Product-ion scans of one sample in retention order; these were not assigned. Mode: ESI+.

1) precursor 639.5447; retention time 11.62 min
mz[122.097]=402
mz[129.992]=410
mz[158.963]=402
mz[200.951]=385
mz[202.104]=462
mz[226.951]=1000
mz[227.136]=445
mz[244.093]=462
mz[261.133]=427
mz[271.140]=487
mz[277.139]=445
mz[283.266]=650
mz[284.300]=402
mz[294.943]=410
mz[363.943]=658
mz[504.923]=419
mz[569.318]=530
mz[571.317]=402
mz[637.360]=709
mz[637.398]=778
mz[637.633]=504
mz[637.673]=453

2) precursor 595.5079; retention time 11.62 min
mz[90.976]=597
mz[185.889]=283
mz[226.952]=648
mz[243.935]=289
mz[252.883]=578
mz[312.325]=339
mz[355.209]=365
mz[362.920]=1000
mz[388.852]=409
mz[393.044]=327
mz[439.292]=308
mz[483.367]=289
mz[511.833]=321
mz[521.571]=371
mz[524.406]=296
mz[525.292]=566
mz[529.970]=333
mz[538.584]=339
mz[591.501]=296
mz[591.883]=302
mz[593.367]=622
mz[593.608]=302

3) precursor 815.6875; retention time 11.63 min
mz[132.984]=293
mz[134.999]=280
mz[146.912]=382
mz[206.893]=293
mz[216.923]=643
mz[226.949]=1000
mz[242.926]=280
mz[253.163]=287
mz[271.163]=280
mz[362.920]=452
mz[363.253]=306
mz[430.917]=414
mz[451.368]=306
mz[475.265]=293
mz[497.365]=287
mz[498.902]=439
mz[541.025]=299
mz[619.411]=287
mz[631.333]=274
mz[678.876]=439
mz[690.895]=280
mz[711.511]=312

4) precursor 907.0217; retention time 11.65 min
mz[158.966]=321
mz[226.952]=1000
mz[265.961]=141
mz[304.965]=95
mz[331.118]=98
mz[362.926]=139
mz[363.201]=104
mz[379.914]=98
mz[430.919]=226
mz[451.378]=102
mz[498.828]=95
mz[498.898]=222
mz[566.881]=129
mz[567.876]=116
mz[592.907]=96
mz[634.887]=262
mz[676.817]=114
mz[702.864]=224
mz[770.847]=253
mz[770.929]=124
mz[838.839]=210
mz[903.565]=293

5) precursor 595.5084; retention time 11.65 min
mz[141.049]=329
mz[158.963]=1000
mz[226.951]=942
mz[245.105]=365
mz[254.140]=445
mz[257.095]=314
mz[274.935]=372
mz[283.108]=321
mz[285.295]=402
mz[362.929]=453
mz[368.995]=307
mz[373.254]=329
mz[456.871]=321
mz[465.518]=372
mz[469.243]=402
mz[525.290]=796
mz[526.296]=321
mz[527.292]=307
mz[538.549]=372
mz[549.600]=321
mz[562.880]=453
mz[593.359]=460

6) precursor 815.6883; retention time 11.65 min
mz[158.964]=1000
mz[226.951]=792
mz[233.131]=817
mz[243.939]=658
mz[263.968]=549
mz[269.221]=524
mz[294.179]=561
mz[294.935]=695
mz[341.176]=597
mz[343.186]=610
mz[391.327]=683
mz[394.866]=561
mz[395.293]=549
mz[404.909]=585
mz[406.953]=549
mz[427.172]=537
mz[473.927]=597
mz[484.354]=597
mz[530.820]=573
mz[538.596]=549
mz[651.873]=549
mz[813.531]=707

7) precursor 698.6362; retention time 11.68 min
mz[133.085]=117
mz[147.958]=91
mz[158.967]=231
mz[204.101]=93
mz[218.912]=97
mz[226.951]=1000
mz[311.296]=216
mz[312.298]=97
mz[352.903]=165
mz[362.924]=176
mz[428.262]=104
mz[430.907]=328
mz[437.228]=100
mz[498.903]=119
mz[524.849]=93
mz[560.145]=95
mz[566.881]=250
mz[567.900]=100
mz[634.874]=100
mz[669.486]=95
mz[696.168]=114
mz[696.435]=191

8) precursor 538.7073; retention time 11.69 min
mz[158.117]=198
mz[226.951]=362
mz[243.118]=216
mz[246.149]=272
mz[258.270]=211
mz[265.965]=517
mz[269.132]=224
mz[270.975]=220
mz[281.058]=203
mz[282.312]=616
mz[283.318]=306
mz[284.289]=354
mz[286.310]=349
mz[305.968]=198
mz[336.936]=220
mz[401.939]=224
mz[453.800]=237
mz[494.549]=306
mz[520.584]=263
mz[521.583]=224
mz[535.315]=285
mz[536.575]=1000

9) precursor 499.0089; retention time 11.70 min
mz[90.976]=114
mz[135.112]=65
mz[158.964]=324
mz[159.963]=69
mz[184.892]=131
mz[226.950]=1000
mz[227.955]=96
mz[239.264]=70
mz[240.260]=62
mz[265.969]=81
mz[294.946]=62
mz[362.924]=269
mz[430.910]=178
mz[458.259]=66
mz[463.277]=65
mz[485.364]=72
mz[495.392]=187
mz[495.565]=123
mz[496.324]=80
mz[496.404]=497
mz[497.272]=64
mz[497.306]=93

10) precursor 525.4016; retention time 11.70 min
mz[158.962]=285
mz[172.857]=267
mz[184.984]=279
mz[226.953]=407
mz[227.958]=302
mz[243.003]=273
mz[270.279]=442
mz[272.288]=483
mz[277.146]=326
mz[313.332]=401
mz[320.860]=297
mz[333.144]=291
mz[388.857]=285
mz[458.954]=360
mz[464.527]=273
mz[480.519]=267
mz[483.341]=349
mz[495.277]=285
mz[509.391]=291
mz[522.555]=895
mz[522.589]=1000
mz[523.566]=907

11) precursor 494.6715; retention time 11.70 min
mz[133.103]=134
mz[167.029]=115
mz[174.105]=134
mz[184.891]=126
mz[192.074]=115
mz[226.949]=1000
mz[239.742]=118
mz[271.179]=129
mz[294.946]=118
mz[302.674]=137
mz[362.926]=260
mz[437.238]=205
mz[447.331]=126
mz[447.378]=118
mz[451.353]=189
mz[455.302]=296
mz[457.301]=115
mz[467.377]=118
mz[491.295]=115
mz[492.300]=246
mz[492.337]=131
mz[492.551]=115

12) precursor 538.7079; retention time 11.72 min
mz[127.044]=309
mz[129.983]=277
mz[197.976]=255
mz[213.124]=351
mz[221.972]=250
mz[226.952]=250
mz[263.092]=282
mz[265.961]=1000
mz[282.313]=686
mz[283.313]=340
mz[284.295]=393
mz[285.304]=250
mz[286.313]=410
mz[404.915]=346
mz[430.904]=255
mz[457.204]=266
mz[458.939]=399
mz[469.276]=261
mz[520.574]=883
mz[521.578]=293
mz[536.332]=442
mz[536.577]=782

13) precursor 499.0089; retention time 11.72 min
mz[91.006]=75
mz[158.012]=66
mz[158.964]=184
mz[159.972]=63
mz[203.175]=63
mz[226.917]=66
mz[226.950]=1000
mz[227.952]=79
mz[228.960]=67
mz[289.091]=78
mz[294.941]=146
mz[362.924]=253
mz[433.386]=78
mz[455.316]=82
mz[463.269]=66
mz[495.391]=125
mz[495.568]=90
mz[495.835]=71
mz[496.270]=66
mz[496.403]=433
mz[497.290]=63
mz[497.407]=173

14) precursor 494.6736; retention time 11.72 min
mz[113.136]=190
mz[135.003]=156
mz[149.020]=119
mz[158.964]=290
mz[167.037]=135
mz[185.036]=190
mz[226.950]=1000
mz[243.287]=141
mz[270.319]=300
mz[284.290]=141
mz[287.139]=159
mz[294.936]=128
mz[316.743]=131
mz[362.927]=501
mz[430.918]=171
mz[455.113]=180
mz[455.316]=446
mz[457.308]=122
mz[463.274]=162
mz[491.263]=125
mz[492.332]=208
mz[492.545]=223

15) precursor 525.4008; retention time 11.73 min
mz[108.085]=343
mz[111.114]=343
mz[184.886]=548
mz[185.878]=295
mz[198.082]=274
mz[226.935]=301
mz[242.290]=343
mz[255.289]=281
mz[272.292]=336
mz[282.322]=411
mz[283.194]=267
mz[320.869]=397
mz[332.193]=301
mz[438.459]=281
mz[456.312]=267
mz[484.367]=301
mz[507.427]=274
mz[518.807]=274
mz[522.568]=1000
mz[523.326]=274
mz[523.567]=980
mz[523.596]=898

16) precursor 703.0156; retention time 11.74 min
mz[106.039]=94
mz[158.963]=483
mz[165.093]=88
mz[215.092]=96
mz[226.950]=1000
mz[228.954]=123
mz[243.938]=109
mz[256.967]=88
mz[294.940]=144
mz[362.929]=431
mz[371.241]=90
mz[430.916]=833
mz[432.897]=160
mz[498.903]=267
mz[523.253]=113
mz[544.005]=94
mz[567.871]=101
mz[697.274]=99
mz[699.497]=146
mz[699.759]=111
mz[700.518]=125
mz[701.421]=148

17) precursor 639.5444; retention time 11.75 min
mz[126.091]=433
mz[197.971]=442
mz[209.232]=423
mz[214.136]=413
mz[226.954]=1000
mz[229.005]=481
mz[230.178]=586
mz[232.086]=433
mz[269.959]=404
mz[283.268]=510
mz[317.144]=654
mz[358.366]=461
mz[367.360]=433
mz[382.197]=433
mz[430.913]=644
mz[505.183]=404
mz[559.193]=423
mz[569.323]=577
mz[571.431]=510
mz[636.667]=404
mz[637.417]=567
mz[639.544]=423

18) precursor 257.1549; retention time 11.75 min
mz[50.936]=837
mz[90.976]=1000
mz[122.103]=977
mz[189.080]=814
mz[255.183]=931

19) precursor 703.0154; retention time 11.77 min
mz[130.002]=79
mz[158.963]=380
mz[226.952]=1000
mz[229.008]=85
mz[256.259]=83
mz[262.151]=93
mz[263.134]=81
mz[294.939]=125
mz[354.845]=77
mz[362.925]=160
mz[402.345]=88
mz[430.913]=694
mz[431.923]=85
mz[433.226]=81
mz[498.896]=287
mz[499.121]=79
mz[507.301]=83
mz[566.888]=211
mz[634.873]=86
mz[700.004]=85
mz[701.405]=317
mz[701.485]=86

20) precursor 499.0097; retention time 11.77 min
mz[100.074]=63
mz[151.097]=72
mz[158.963]=178
mz[175.012]=62
mz[226.952]=1000
mz[227.955]=95
mz[240.269]=76
mz[287.116]=65
mz[294.935]=255
mz[295.942]=67
mz[362.923]=223
mz[364.920]=67
mz[388.882]=69
mz[455.302]=114
mz[458.933]=76
mz[463.480]=70
mz[463.775]=72
mz[490.987]=70
mz[495.572]=212
mz[496.577]=175
mz[497.291]=87
mz[497.412]=93

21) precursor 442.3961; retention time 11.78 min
mz[205.048]=418
mz[209.042]=418
mz[227.202]=452
mz[227.949]=496
mz[231.081]=409
mz[232.126]=409
mz[238.912]=391
mz[257.139]=313
mz[275.113]=435
mz[353.224]=313
mz[357.143]=304
mz[399.237]=296
mz[439.507]=765
mz[440.432]=426
mz[440.505]=1000
mz[442.396]=418

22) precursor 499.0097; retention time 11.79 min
mz[90.974]=48
mz[158.965]=124
mz[177.090]=40
mz[216.170]=42
mz[226.951]=1000
mz[227.954]=42
mz[228.960]=44
mz[284.310]=40
mz[294.938]=134
mz[362.930]=147
mz[376.118]=42
mz[427.265]=40
mz[455.312]=51
mz[458.940]=67
mz[463.269]=43
mz[478.541]=53
mz[495.574]=77
mz[496.406]=57
mz[496.562]=90
mz[497.245]=70
mz[497.263]=57
mz[497.385]=68

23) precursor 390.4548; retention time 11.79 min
mz[203.901]=600
mz[219.038]=667
mz[219.795]=683
mz[227.181]=1000
mz[252.872]=566
mz[269.080]=616
mz[288.155]=950
mz[289.778]=750
mz[305.301]=767
mz[312.315]=933
mz[321.150]=650
mz[357.120]=583
mz[358.238]=767
mz[371.227]=550
mz[388.203]=866
mz[388.395]=583

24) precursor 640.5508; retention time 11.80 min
mz[122.098]=421
mz[129.987]=421
mz[136.111]=752
mz[157.081]=372
mz[158.962]=545
mz[199.089]=405
mz[222.978]=388
mz[226.954]=702
mz[227.118]=380
mz[265.961]=554
mz[284.277]=446
mz[300.884]=397
mz[364.954]=364
mz[435.036]=380
mz[505.318]=397
mz[515.350]=430
mz[528.364]=421
mz[533.398]=405
mz[557.254]=372
mz[569.314]=529
mz[570.317]=1000
mz[637.389]=628

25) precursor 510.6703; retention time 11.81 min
mz[107.967]=59
mz[172.118]=56
mz[232.126]=62
mz[254.280]=110
mz[255.286]=73
mz[256.261]=137
mz[258.276]=124
mz[268.294]=88
mz[282.313]=159
mz[283.319]=81
mz[284.290]=58
mz[286.309]=56
mz[317.094]=53
mz[369.204]=60
mz[441.298]=118
mz[467.247]=51
mz[492.549]=93
mz[493.547]=104
mz[507.326]=196
mz[507.806]=150
mz[508.335]=135
mz[508.544]=1000

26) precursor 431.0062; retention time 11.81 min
mz[149.022]=147
mz[158.962]=153
mz[163.108]=74
mz[182.901]=96
mz[213.031]=67
mz[215.054]=76
mz[226.953]=1000
mz[227.958]=151
mz[265.949]=84
mz[291.192]=69
mz[292.919]=67
mz[294.937]=69
mz[325.066]=82
mz[361.187]=77
mz[362.931]=98
mz[390.369]=302
mz[391.436]=76
mz[415.282]=76
mz[416.259]=72
mz[417.353]=76
mz[429.316]=180
mz[429.388]=96

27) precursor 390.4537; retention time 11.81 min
mz[122.092]=667
mz[158.957]=759
mz[184.884]=759
mz[214.255]=759
mz[227.124]=759
mz[256.966]=629
mz[315.070]=944
mz[331.178]=685
mz[349.271]=833
mz[353.175]=703
mz[371.215]=629
mz[388.191]=1000
mz[388.233]=759

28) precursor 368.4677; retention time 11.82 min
mz[130.159]=263
mz[145.142]=161
mz[200.207]=290
mz[214.226]=210
mz[232.978]=210
mz[256.260]=380
mz[257.262]=201
mz[299.123]=165
mz[301.074]=188
mz[301.143]=214
mz[302.214]=156
mz[312.324]=1000
mz[313.334]=214
mz[314.320]=121
mz[327.240]=156
mz[329.114]=134
mz[366.136]=205
mz[366.183]=165

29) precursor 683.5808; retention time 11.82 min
mz[199.133]=746
mz[226.949]=730
mz[244.133]=635
mz[257.094]=683
mz[260.124]=667
mz[282.849]=715
mz[298.239]=762
mz[311.299]=746
mz[338.240]=746
mz[338.277]=905
mz[359.210]=937
mz[385.301]=762
mz[395.216]=778
mz[508.318]=921
mz[511.963]=889
mz[512.134]=683
mz[525.289]=698
mz[532.575]=810
mz[613.332]=984
mz[619.414]=667
mz[681.421]=1000
mz[681.561]=826

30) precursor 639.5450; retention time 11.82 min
mz[102.971]=218
mz[117.006]=209
mz[129.983]=188
mz[199.094]=197
mz[216.919]=184
mz[255.231]=201
mz[265.959]=346
mz[283.263]=534
mz[331.204]=214
mz[345.359]=201
mz[370.336]=218
mz[393.202]=205
mz[404.907]=184
mz[419.225]=184
mz[453.238]=286
mz[470.919]=201
mz[508.036]=188
mz[514.176]=197
mz[554.328]=184
mz[569.316]=1000
mz[621.427]=188
mz[637.376]=462

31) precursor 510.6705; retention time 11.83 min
mz[103.056]=43
mz[165.098]=34
mz[240.267]=44
mz[254.285]=114
mz[255.286]=41
mz[256.258]=42
mz[258.287]=63
mz[260.285]=49
mz[282.316]=145
mz[283.319]=54
mz[284.297]=110
mz[318.814]=42
mz[441.297]=51
mz[453.819]=44
mz[470.321]=34
mz[492.548]=72
mz[493.545]=37
mz[494.561]=34
mz[507.320]=94
mz[507.803]=114
mz[508.332]=173
mz[508.542]=1000

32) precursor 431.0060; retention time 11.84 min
mz[141.166]=71
mz[158.965]=234
mz[166.171]=71
mz[178.081]=64
mz[179.009]=91
mz[182.895]=80
mz[197.973]=64
mz[226.951]=1000
mz[227.957]=85
mz[228.959]=75
mz[252.872]=63
mz[261.130]=108
mz[295.941]=66
mz[301.049]=66
mz[311.300]=71
mz[327.153]=66
mz[362.919]=69
mz[391.385]=72
mz[393.170]=64
mz[415.265]=80
mz[429.253]=68
mz[429.325]=239

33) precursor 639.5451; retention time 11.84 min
mz[104.978]=473
mz[133.082]=516
mz[170.088]=484
mz[185.079]=452
mz[197.970]=473
mz[214.115]=527
mz[226.946]=957
mz[242.935]=613
mz[265.959]=624
mz[283.271]=473
mz[284.263]=516
mz[287.145]=516
mz[302.705]=602
mz[304.918]=452
mz[343.236]=516
mz[362.925]=538
mz[368.967]=452
mz[373.148]=538
mz[406.931]=559
mz[569.315]=892
mz[637.372]=1000
mz[637.420]=484

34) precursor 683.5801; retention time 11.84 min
mz[207.093]=378
mz[226.951]=1000
mz[230.111]=514
mz[239.095]=459
mz[244.149]=432
mz[253.179]=360
mz[284.300]=450
mz[293.086]=577
mz[298.301]=396
mz[305.172]=478
mz[315.233]=432
mz[318.161]=396
mz[329.167]=486
mz[362.922]=811
mz[445.292]=378
mz[447.904]=486
mz[498.888]=369
mz[547.081]=459
mz[559.347]=450
mz[613.331]=766
mz[616.472]=378
mz[681.489]=478

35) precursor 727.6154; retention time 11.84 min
mz[154.990]=366
mz[158.972]=375
mz[226.957]=482
mz[246.136]=590
mz[252.879]=518
mz[257.097]=393
mz[265.978]=500
mz[385.302]=1000
mz[386.308]=920
mz[434.322]=393
mz[451.888]=473
mz[524.314]=402
mz[531.391]=491
mz[594.936]=482
mz[657.354]=437
mz[679.342]=393
mz[685.423]=607
mz[685.606]=375
mz[686.447]=616
mz[687.460]=607
mz[725.381]=402
mz[727.623]=384

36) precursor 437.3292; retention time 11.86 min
mz[130.979]=513
mz[187.076]=632
mz[214.246]=526
mz[217.098]=460
mz[232.981]=579
mz[252.875]=500
mz[265.975]=632
mz[278.283]=500
mz[298.992]=579
mz[300.956]=460
mz[320.858]=460
mz[321.866]=552
mz[350.752]=763
mz[367.191]=566
mz[371.159]=500
mz[375.261]=658
mz[383.212]=474
mz[406.201]=500
mz[434.260]=697
mz[434.292]=500
mz[435.222]=618
mz[435.297]=1000

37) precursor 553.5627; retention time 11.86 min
mz[199.094]=110
mz[255.289]=102
mz[268.295]=108
mz[282.311]=176
mz[309.199]=108
mz[317.916]=98
mz[353.111]=116
mz[355.238]=110
mz[426.228]=106
mz[445.889]=112
mz[487.347]=104
mz[492.549]=129
mz[508.543]=583
mz[509.555]=452
mz[510.544]=104
mz[513.396]=104
mz[550.553]=133
mz[550.586]=172
mz[550.625]=112
mz[551.353]=1000
mz[551.615]=170
mz[551.826]=122

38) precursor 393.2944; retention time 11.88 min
mz[158.965]=916
mz[176.976]=398
mz[189.088]=389
mz[226.950]=1000
mz[251.094]=630
mz[251.845]=407
mz[255.248]=361
mz[261.124]=333
mz[265.953]=398
mz[271.226]=417
mz[315.152]=352
mz[376.392]=426
mz[391.101]=361
mz[391.149]=426
mz[391.192]=592
mz[391.287]=370
mz[391.334]=343

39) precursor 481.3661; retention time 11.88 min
mz[137.127]=382
mz[152.966]=519
mz[167.104]=298
mz[167.186]=351
mz[232.120]=305
mz[246.059]=305
mz[255.152]=351
mz[283.121]=351
mz[293.169]=412
mz[340.955]=374
mz[348.012]=328
mz[368.249]=290
mz[399.445]=374
mz[413.258]=313
mz[413.291]=267
mz[415.239]=435
mz[441.298]=1000
mz[442.302]=572
mz[479.244]=397
mz[479.378]=282

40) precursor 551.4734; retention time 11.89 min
mz[232.135]=151
mz[235.131]=121
mz[243.938]=114
mz[254.281]=133
mz[256.260]=181
mz[464.525]=114
mz[481.265]=524
mz[482.285]=147
mz[483.280]=176
mz[492.551]=220
mz[494.552]=158
mz[496.820]=140
mz[503.255]=124
mz[504.804]=119
mz[508.539]=1000
mz[509.551]=430
mz[510.552]=128
mz[522.483]=117
mz[533.320]=144
mz[548.284]=156
mz[548.359]=112
mz[549.526]=151

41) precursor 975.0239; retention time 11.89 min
mz[158.960]=262
mz[226.951]=1000
mz[257.909]=88
mz[295.128]=94
mz[362.927]=286
mz[430.916]=184
mz[447.900]=100
mz[510.568]=161
mz[515.012]=96
mz[564.930]=98
mz[566.884]=200
mz[588.350]=92
mz[606.941]=114
mz[619.402]=92
mz[634.875]=262
mz[702.860]=227
mz[770.860]=188
mz[838.830]=258
mz[839.843]=94
mz[906.834]=131
mz[907.809]=102
mz[970.697]=90

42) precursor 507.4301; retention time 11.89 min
mz[117.968]=166
mz[226.959]=276
mz[241.103]=188
mz[254.143]=173
mz[254.286]=265
mz[256.261]=1000
mz[284.294]=474
mz[286.306]=173
mz[287.132]=217
mz[316.287]=199
mz[381.183]=184
mz[401.930]=169
mz[431.893]=213
mz[437.234]=585
mz[438.235]=173
mz[441.291]=239
mz[451.293]=184
mz[492.545]=599
mz[497.308]=176
mz[504.216]=239
mz[504.523]=235
mz[505.296]=224

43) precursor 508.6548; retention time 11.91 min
mz[108.083]=309
mz[158.957]=329
mz[227.121]=329
mz[254.285]=724
mz[256.259]=980
mz[257.264]=678
mz[258.283]=302
mz[284.295]=1000
mz[285.295]=503
mz[286.302]=295
mz[312.329]=336
mz[340.358]=382
mz[368.383]=295
mz[403.344]=309
mz[440.261]=349
mz[441.297]=899
mz[447.804]=295
mz[469.331]=356
mz[486.874]=309
mz[492.546]=872
mz[493.504]=309
mz[506.555]=329

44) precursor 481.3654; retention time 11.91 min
mz[135.006]=128
mz[174.089]=132
mz[187.061]=174
mz[226.914]=163
mz[242.281]=135
mz[243.969]=163
mz[269.296]=156
mz[286.314]=153
mz[330.170]=177
mz[378.039]=132
mz[393.072]=146
mz[395.162]=132
mz[415.263]=177
mz[429.721]=187
mz[435.390]=191
mz[437.818]=132
mz[441.296]=1000
mz[442.299]=201
mz[478.236]=146
mz[479.338]=156
mz[479.413]=149
mz[479.765]=156

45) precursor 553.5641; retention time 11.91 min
mz[155.070]=76
mz[156.075]=66
mz[171.068]=78
mz[217.072]=65
mz[217.105]=72
mz[226.955]=70
mz[464.517]=65
mz[465.272]=67
mz[492.548]=92
mz[493.566]=109
mz[508.544]=1000
mz[509.547]=306
mz[509.680]=69
mz[510.543]=136
mz[511.393]=66
mz[519.302]=70
mz[550.627]=189
mz[550.887]=65
mz[551.353]=354
mz[551.624]=74
mz[551.756]=67
mz[551.819]=72

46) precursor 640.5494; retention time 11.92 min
mz[106.069]=621
mz[108.081]=526
mz[150.130]=558
mz[214.119]=473
mz[226.950]=852
mz[228.951]=484
mz[231.178]=505
mz[262.122]=495
mz[265.968]=736
mz[284.266]=1000
mz[318.222]=516
mz[347.270]=642
mz[362.934]=800
mz[373.272]=473
mz[376.199]=558
mz[404.944]=695
mz[475.304]=610
mz[569.326]=705
mz[573.403]=473
mz[617.991]=516
mz[637.359]=779
mz[638.222]=968

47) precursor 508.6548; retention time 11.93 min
mz[84.069]=239
mz[116.108]=244
mz[167.016]=226
mz[212.239]=248
mz[255.282]=261
mz[256.263]=1000
mz[257.267]=222
mz[258.279]=338
mz[282.316]=308
mz[283.323]=509
mz[284.297]=731
mz[306.906]=239
mz[353.355]=239
mz[371.164]=350
mz[438.248]=295
mz[441.300]=624
mz[442.293]=278
mz[492.549]=269
mz[493.548]=226
mz[499.724]=235
mz[504.826]=222
mz[506.537]=552

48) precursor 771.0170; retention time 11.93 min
mz[151.077]=105
mz[158.967]=382
mz[226.950]=1000
mz[265.957]=103
mz[320.868]=99
mz[336.275]=115
mz[347.088]=107
mz[362.924]=354
mz[363.958]=111
mz[382.987]=93
mz[430.910]=390
mz[432.914]=107
mz[461.378]=111
mz[498.903]=547
mz[499.898]=103
mz[515.450]=103
mz[566.887]=219
mz[605.890]=145
mz[634.880]=125
mz[635.873]=91
mz[703.849]=103
mz[767.521]=123

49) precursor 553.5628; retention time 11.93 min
mz[158.962]=100
mz[215.092]=98
mz[254.284]=137
mz[257.260]=100
mz[268.312]=90
mz[274.180]=90
mz[284.297]=107
mz[287.139]=147
mz[289.125]=85
mz[298.298]=87
mz[469.197]=126
mz[484.194]=87
mz[484.238]=92
mz[485.303]=98
mz[508.544]=1000
mz[509.549]=644
mz[510.559]=87
mz[534.561]=122
mz[550.623]=211
mz[551.354]=975
mz[551.446]=98
mz[551.631]=128

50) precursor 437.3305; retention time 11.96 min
mz[149.025]=459
mz[169.080]=349
mz[188.992]=358
mz[214.255]=404
mz[217.104]=385
mz[233.073]=413
mz[243.795]=330
mz[301.185]=615
mz[304.985]=349
mz[322.871]=385
mz[331.190]=449
mz[396.991]=376
mz[399.242]=376
mz[434.199]=376
mz[435.219]=395
mz[435.273]=367
mz[435.377]=1000

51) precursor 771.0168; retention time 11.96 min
mz[158.964]=287
mz[191.121]=100
mz[223.118]=92
mz[226.950]=1000
mz[265.959]=94
mz[329.169]=96
mz[362.928]=439
mz[366.057]=113
mz[401.942]=206
mz[430.911]=483
mz[448.494]=89
mz[469.919]=91
mz[498.897]=575
mz[499.914]=206
mz[524.488]=106
mz[566.890]=539
mz[634.876]=221
mz[635.888]=91
mz[673.885]=91
mz[702.863]=206
mz[766.555]=89
mz[767.532]=126

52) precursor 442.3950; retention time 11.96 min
mz[149.139]=564
mz[151.969]=564
mz[158.962]=511
mz[176.122]=511
mz[218.108]=372
mz[226.959]=436
mz[237.140]=522
mz[243.124]=372
mz[245.099]=553
mz[253.138]=543
mz[311.303]=383
mz[317.084]=425
mz[331.165]=404
mz[337.784]=425
mz[356.143]=394
mz[373.053]=415
mz[399.218]=468
mz[404.215]=415
mz[439.317]=436
mz[439.506]=1000
mz[440.206]=479
mz[440.515]=468

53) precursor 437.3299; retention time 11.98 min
mz[129.985]=489
mz[249.111]=402
mz[252.880]=642
mz[265.972]=391
mz[293.185]=685
mz[320.864]=283
mz[369.028]=457
mz[371.166]=468
mz[389.321]=522
mz[405.716]=511
mz[435.207]=1000
mz[435.310]=424
mz[435.351]=468
mz[435.380]=478

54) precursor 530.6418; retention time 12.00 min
mz[107.005]=177
mz[120.984]=160
mz[129.983]=152
mz[159.964]=149
mz[199.099]=152
mz[217.080]=188
mz[226.949]=1000
mz[243.942]=202
mz[281.291]=152
mz[282.845]=163
mz[316.806]=167
mz[344.755]=174
mz[362.928]=198
mz[398.231]=152
mz[455.778]=163
mz[465.201]=156
mz[485.573]=160
mz[496.813]=152
mz[527.587]=156
mz[528.307]=248
mz[528.406]=170
mz[528.543]=337

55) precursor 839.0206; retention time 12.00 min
mz[158.961]=146
mz[226.951]=1000
mz[227.953]=147
mz[228.956]=77
mz[242.922]=90
mz[255.056]=90
mz[265.952]=112
mz[295.945]=95
mz[362.930]=114
mz[430.913]=250
mz[563.542]=79
mz[566.887]=343
mz[567.888]=116
mz[568.887]=77
mz[606.904]=94
mz[634.868]=149
mz[702.857]=420
mz[702.926]=122
mz[703.869]=89
mz[754.498]=80
mz[770.864]=129
mz[771.482]=276

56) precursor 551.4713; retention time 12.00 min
mz[102.918]=53
mz[120.993]=52
mz[136.113]=51
mz[158.963]=48
mz[177.108]=48
mz[200.170]=47
mz[256.265]=49
mz[283.330]=48
mz[287.148]=53
mz[309.125]=47
mz[401.936]=48
mz[464.524]=59
mz[466.515]=48
mz[481.263]=62
mz[492.550]=50
mz[495.887]=50
mz[506.569]=62
mz[508.541]=1000
mz[509.549]=375
mz[510.554]=103
mz[543.386]=50
mz[549.470]=62

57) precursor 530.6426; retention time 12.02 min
mz[90.971]=111
mz[137.122]=105
mz[158.964]=105
mz[189.044]=105
mz[226.951]=1000
mz[249.155]=103
mz[305.154]=100
mz[325.065]=105
mz[333.107]=111
mz[362.931]=158
mz[363.159]=108
mz[399.293]=121
mz[449.813]=111
mz[466.967]=147
mz[518.964]=116
mz[527.295]=100
mz[527.352]=121
mz[527.392]=100
mz[528.326]=171
mz[528.410]=108
mz[528.550]=211
mz[528.815]=108

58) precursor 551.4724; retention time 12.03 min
mz[142.161]=59
mz[199.169]=62
mz[226.944]=63
mz[254.279]=71
mz[255.284]=59
mz[256.255]=62
mz[256.294]=79
mz[265.962]=111
mz[284.314]=64
mz[404.214]=88
mz[430.914]=71
mz[454.496]=58
mz[468.297]=78
mz[481.261]=207
mz[482.260]=66
mz[492.552]=179
mz[508.543]=1000
mz[509.552]=456
mz[510.554]=81
mz[535.577]=60
mz[549.231]=60
mz[549.333]=77

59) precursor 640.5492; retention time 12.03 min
mz[127.035]=293
mz[136.113]=671
mz[151.126]=357
mz[158.963]=693
mz[199.203]=336
mz[226.953]=921
mz[239.122]=293
mz[253.178]=350
mz[265.965]=343
mz[271.248]=336
mz[283.262]=1000
mz[333.107]=364
mz[341.747]=300
mz[353.264]=343
mz[364.935]=386
mz[373.071]=321
mz[401.945]=307
mz[544.436]=343
mz[569.322]=628
mz[570.341]=357
mz[572.296]=400
mz[576.388]=371

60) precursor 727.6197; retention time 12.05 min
mz[116.125]=651
mz[139.164]=663
mz[164.919]=523
mz[207.098]=523
mz[250.876]=593
mz[311.920]=558
mz[320.860]=1000
mz[355.114]=558
mz[362.949]=535
mz[371.252]=546
mz[388.853]=523
mz[430.941]=663
mz[475.073]=570
mz[524.833]=535
mz[592.800]=674
mz[661.624]=546
mz[661.736]=523
mz[686.458]=860
mz[698.987]=546
mz[725.410]=849
mz[725.462]=837
mz[725.652]=535

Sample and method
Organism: Cyanobacteria
MS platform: maXis
Preparation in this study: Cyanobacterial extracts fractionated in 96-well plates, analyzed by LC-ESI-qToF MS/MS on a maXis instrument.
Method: LC-ESI-qToF MS/MS, maXis
Data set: Cyanobacteria
